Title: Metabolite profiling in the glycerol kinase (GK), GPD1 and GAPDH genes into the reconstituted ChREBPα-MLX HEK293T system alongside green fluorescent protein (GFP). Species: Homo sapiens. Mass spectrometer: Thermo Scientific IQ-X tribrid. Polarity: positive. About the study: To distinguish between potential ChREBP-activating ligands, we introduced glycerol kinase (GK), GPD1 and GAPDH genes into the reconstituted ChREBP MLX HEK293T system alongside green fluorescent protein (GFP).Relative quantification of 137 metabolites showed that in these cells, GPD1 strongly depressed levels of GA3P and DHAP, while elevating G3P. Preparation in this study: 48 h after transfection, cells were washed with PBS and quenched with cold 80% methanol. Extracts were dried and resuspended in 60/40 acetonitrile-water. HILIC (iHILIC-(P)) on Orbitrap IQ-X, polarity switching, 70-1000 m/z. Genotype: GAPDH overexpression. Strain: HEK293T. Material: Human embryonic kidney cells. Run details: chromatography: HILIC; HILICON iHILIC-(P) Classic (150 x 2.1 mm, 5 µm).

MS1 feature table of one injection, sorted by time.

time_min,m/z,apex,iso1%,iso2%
1.49,239.164,5.5e5,-,-
1.49,269.212,4.6e5,-,-
1.49,257.175,4.3e5,-,-
1.49,253.180,4.1e5,-,-
1.49,233.118,4.0e5,-,-
1.49,251.201,3.5e5,-,-
1.49,283.191,3.4e5,-,-
1.49,299.186,3.2e5,-,-
1.49,90.091,2.9e5,-,-
1.49,309.206,2.7e5,-,-
1.49,302.197,2.7e5,-,-
1.49,300.181,2.6e5,-,-
1.49,221.154,1.8e5,-,-
1.49,274.202,1.8e5,-,-
1.49,250.051,1.6e5,-,-
1.49,339.157,1.4e5,-,-
1.49,339.121,1.3e5,-,-
1.49,250.988,1.3e5,-,-
1.49,306.155,1.2e5,-,-
1.49,239.139,1.2e5,-,-
1.49,90.055,1.2e5,-,-
1.49,100.112,9.8e4,-,-
1.49,194.085,9.6e4,-,-
1.49,166.086,9.5e4,-,-
1.49,147.077,9.3e4,-,-
1.49,337.105,8.7e4,-,-
1.49,166.098,7.2e4,-,-
1.49,369.132,6.5e4,-,-
1.49,344.153,6.5e4,-,-
1.49,360.148,6.0e4,-,-
1.49,82.053,5.9e4,-,-
1.49,346.133,4.9e4,-,-
1.52,225.149,4.0e5,-,-
1.52,260.186,3.6e5,-,-
1.52,197.154,2.8e5,-,-
1.52,179.143,2.6e5,-,-
1.52,263.126,2.5e5,-,-
1.52,267.122,2.2e5,-,-
1.52,301.202,2.2e5,-,-
1.52,237.185,2.1e5,-,-
